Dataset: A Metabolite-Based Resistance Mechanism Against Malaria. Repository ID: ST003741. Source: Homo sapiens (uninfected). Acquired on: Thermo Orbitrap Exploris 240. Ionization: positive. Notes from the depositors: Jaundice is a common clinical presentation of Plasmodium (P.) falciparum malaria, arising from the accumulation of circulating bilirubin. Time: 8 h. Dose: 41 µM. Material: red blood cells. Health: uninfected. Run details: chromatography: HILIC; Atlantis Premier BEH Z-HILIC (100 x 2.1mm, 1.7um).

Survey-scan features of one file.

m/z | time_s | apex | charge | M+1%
116.1068 | 498 | 7.4e4 | - | -
170.1173 | 498 | 6.7e4 | - | -
176.1339 | 498 | 6.5e4 | - | -
287.0803 | 498 | 6.2e4 | - | -
70.0650 | 499 | 8.2e4 | - | -
709.0715 | 500 | 5.2e5 | 1 | 7
285.0465 | 500 | 2.6e5 | - | -
338.0497 | 500 | 1.8e5 | - | -
287.0436 | 500 | 1.8e5 | - | -
283.0495 | 500 | 1.6e5 | - | -
177.0432 | 500 | 1.4e5 | - | -
179.0402 | 500 | 1.4e5 | - | -
707.0745 | 500 | 1.2e5 | - | -
336.0527 | 500 | 9.5e4 | - | -
551.0607 | 500 | 6.5e4 | - | -
717.0596 | 501 | 5.1e5 | 1 | 5
340.0467 | 501 | 1.4e5 | - | -
721.0537 | 501 | 6.6e4 | - | -
552.0592 | 501 | 6.5e4 | - | -
553.0577 | 501 | 6.5e4 | - | -
554.0559 | 501 | 6.4e4 | - | -
80.9476 | 503 | 4.2e5 | - | -
716.0241 | 503 | 1.2e5 | - | -
720.0181 | 503 | 1.1e5 | - | -
722.0152 | 503 | 6.7e4 | - | -
290.0019 | 503 | 6.4e4 | - | -
82.9446 | 504 | 6.0e5 | - | -
718.0209 | 504 | 1.6e5 | - | -
714.0272 | 504 | 7.8e4 | - | -
96.9215 | 505 | 1.1e5 | - | -
195.1226 | 505 | 1.0e5 | - | -
316.7758 | 506 | 6.4e5 | - | -
312.7818 | 506 | 5.9e5 | - | -
430.6958 | 506 | 5.5e5 | - | -
432.6929 | 506 | 4.2e5 | - | -
138.9062 | 506 | 4.1e5 | - | -
256.8203 | 506 | 4.0e5 | - | -
140.9032 | 506 | 3.3e5 | - | -
254.8233 | 506 | 3.0e5 | - | -
200.8588 | 506 | 2.9e5 | - | -
372.7373 | 506 | 2.7e5 | - | -
434.6898 | 506 | 2.6e5 | - | -
490.6514 | 506 | 2.5e5 | - | -
374.7343 | 506 | 2.4e5 | - | -
318.7728 | 506 | 2.2e5 | - | -
258.8173 | 506 | 1.8e5 | - | -
142.9003 | 506 | 6.4e4 | - | -
324.8076 | 507 | 6.4e5 | - | -
392.7949 | 507 | 5.6e5 | - | -
322.8105 | 507 | 4.7e5 | - | -
390.7979 | 507 | 4.3e5 | - | -
326.8046 | 507 | 3.3e5 | - | -
194.1147 | 507 | 3.2e5 | - | -
382.7661 | 507 | 2.6e5 | - | -
266.8490 | 507 | 2.2e5 | - | -
264.8520 | 507 | 2.2e5 | - | -
586.7279 | 507 | 2.0e5 | - | -
210.8876 | 507 | 2.0e5 | - | -
121.9741 | 507 | 1.5e5 | - | -
341.2655 | 507 | 1.1e5 | - | -
399.3072 | 507 | 9.0e4 | - | -
90.9734 | 507 | 7.6e4 | - | -
276.8778 | 508 | 6.3e5 | - | -
536.8012 | 508 | 5.9e5 | - | -
538.7981 | 508 | 5.3e5 | - | -
460.7822 | 508 | 4.1e5 | - | -
528.7693 | 508 | 3.7e5 | - | -
606.7853 | 508 | 3.5e5 | - | -
458.7851 | 508 | 3.0e5 | - | -
526.7724 | 508 | 2.7e5 | - | -
404.8208 | 508 | 2.7e5 | - | -
594.7597 | 508 | 2.4e5 | - | -
596.7566 | 508 | 2.4e5 | - | -
664.7438 | 508 | 2.1e5 | - | -
336.8335 | 508 | 2.0e5 | - | -
150.9320 | 508 | 2.0e5 | - | -
472.8078 | 508 | 1.9e5 | - | -
346.8622 | 508 | 1.9e5 | - | -
540.7947 | 508 | 1.8e5 | - | -
530.7661 | 508 | 1.5e5 | - | -
305.1564 | 508 | 1.4e5 | - | -
278.8750 | 508 | 1.3e5 | - | -
608.7821 | 508 | 1.3e5 | - | -
90.9739 | 508 | 1.1e5 | - | -
65.0126 | 508 | 7.9e4 | - | -
349.1825 | 508 | 7.8e4 | - | -
82.0261 | 508 | 7.3e4 | - | -
355.2811 | 508 | 6.3e4 | - | -
548.8266 | 509 | 5.4e5 | - | -
682.8043 | 509 | 4.6e5 | - | -
616.8139 | 509 | 3.6e5 | - | -
604.7884 | 509 | 3.1e5 | - | -
750.7916 | 509 | 2.9e5 | - | -
684.8012 | 509 | 2.5e5 | - | -
672.7757 | 509 | 2.3e5 | - | -
674.7726 | 509 | 2.3e5 | - | -
414.8494 | 509 | 2.0e5 | - | -
740.7630 | 509 | 1.8e5 | - | -
742.7601 | 509 | 1.6e5 | - | -
482.8364 | 509 | 1.5e5 | - | -
550.8237 | 509 | 1.2e5 | - | -
90.9792 | 509 | 1.2e5 | - | -
417.8786 | 509 | 9.4e4 | - | -
808.7502 | 509 | 8.6e4 | - | -
81.0308 | 509 | 8.2e4 | - | -
676.7695 | 509 | 6.8e4 | - | -
91.9797 | 510 | 3.4e5 | - | -
828.8075 | 510 | 3.3e5 | - | -
752.7884 | 510 | 1.8e5 | - | -
818.7789 | 510 | 1.7e5 | 1 | 42
886.7659 | 510 | 1.2e5 | - | -
135.0026 | 510 | 8.5e4 | - | -
216.9278 | 510 | 7.4e4 | - | -
487.3594 | 510 | 6.1e4 | - | -
760.8202 | 511 | 5.2e5 | 1 | 12
105.0420 | 511 | 2.9e5 | - | -
90.9784 | 511 | 2.1e5 | - | -
132.0029 | 511 | 1.6e5 | - | -
92.9806 | 511 | 1.4e5 | - | -
830.8047 | 511 | 9.8e4 | - | -
862.8006 | 511 | 8.6e4 | 1 | 52
429.3178 | 511 | 7.8e4 | - | -
770.8489 | 511 | 5.8e5 | 1 | 14
838.8362 | 511 | 3.2e5 | - | -
242.9249 | 511 | 2.7e5 | - | -
90.9781 | 511 | 1.9e5 | - | -
896.7946 | 511 | 1.4e5 | 1 | 47
443.3333 | 511 | 8.3e4 | - | -
270.9774 | 511 | 7.7e4 | - | -
62.9879 | 511 | 7.5e4 | - | -
765.8350 | 511 | 6.7e4 | 1 | 50
389.2501 | 511 | 6.4e4 | - | -
867.8152 | 511 | 6.1e4 | - | -
833.8217 | 512 | 9.3e4 | 1 | 42
872.8293 | 512 | 8.3e4 | - | -
804.8422 | 512 | 7.5e4 | - | -
310.9123 | 512 | 7.2e4 | - | -
261.1303 | 513 | 5.0e5 | - | -
799.8282 | 513 | 8.2e4 | - | -
331.2085 | 513 | 8.1e4 | 1 | 20
385.2916 | 513 | 6.8e4 | - | -
217.1042 | 515 | 5.0e5 | 1 | 9
173.0780 | 515 | 3.0e5 | 1 | 7
139.0475 | 515 | 6.4e4 | - | -
250.0407 | 516 | 6.5e5 | 1 | 7
146.1649 | 516 | 4.1e5 | 1 | 8
349.8913 | 516 | 1.5e5 | - | -
273.1668 | 516 | 1.1e5 | - | -
378.8995 | 516 | 1.0e5 | - | -
299.1822 | 516 | 8.7e4 | - | -
228.1338 | 516 | 7.0e4 | - | -
553.8531 | 516 | 6.2e4 | - | -
144.1016 | 517 | 4.9e5 | 1 | 7
215.1249 | 517 | 8.9e4 | - | -
103.1227 | 517 | 7.1e4 | - | -
514.8740 | 517 | 6.4e4 | - | -
194.1172 | 518 | 5.1e5 | - | -
184.1804 | 518 | 2.4e5 | - | -
446.8868 | 518 | 9.9e4 | - | -
97.0758 | 518 | 8.7e4 | - | -
115.1227 | 519 | 4.5e5 | - | -
132.1016 | 519 | 4.3e5 | - | -
117.1384 | 519 | 1.1e5 | - | -
130.1588 | 520 | 3.6e5 | - | -
100.1118 | 520 | 1.6e5 | - | -
368.8707 | 520 | 6.3e4 | - | -
232.8962 | 521 | 1.2e5 | - | -
146.0809 | 521 | 1.1e5 | - | -
231.1699 | 521 | 8.9e4 | - | -
305.1476 | 522 | 4.7e5 | 1 | 10
261.1441 | 524 | 9.5e4 | - | -
145.1696 | 524 | 8.0e4 | - | -
307.1431 | 524 | 1.8e5 | 1 | 11
143.1540 | 525 | 1.3e5 | - | -
274.0852 | 527 | 3.2e5 | 1 | 14
184.0899 | 527 | 2.2e5 | 1 | 8
233.0782 | 527 | 7.6e4 | - | -
252.0773 | 528 | 7.2e4 | - | -
186.9806 | 529 | 1.3e5 | - | -
126.0547 | 529 | 1.1e5 | - | -
368.2191 | 529 | 1.1e5 | - | -
176.0291 | 529 | 9.5e4 | - | -
245.0824 | 529 | 8.0e4 | - | -
118.0860 | 530 | 4.6e5 | - | -
184.1804 | 530 | 2.2e5 | - | -
132.1015 | 531 | 3.8e5 | - | -
283.0620 | 531 | 2.1e5 | - | -
267.0882 | 531 | 1.8e5 | 1 | 8
136.0478 | 532 | 2.7e5 | - | -
176.0402 | 533 | 5.1e5 | - | -
90.0547 | 534 | 5.5e5 | - | -
64.0156 | 534 | 3.5e5 | - | -
132.1013 | 534 | 3.4e5 | 1 | 10
132.0723 | 534 | 3.2e5 | - | -
130.1589 | 534 | 3.2e5 | 1 | 11
88.0754 | 534 | 2.5e5 | - | -
132.0716 | 534 | 1.4e5 | - | -
278.1229 | 534 | 6.6e4 | - | -
190.1295 | 534 | 6.3e4 | - | -
192.0142 | 535 | 3.3e5 | - | -
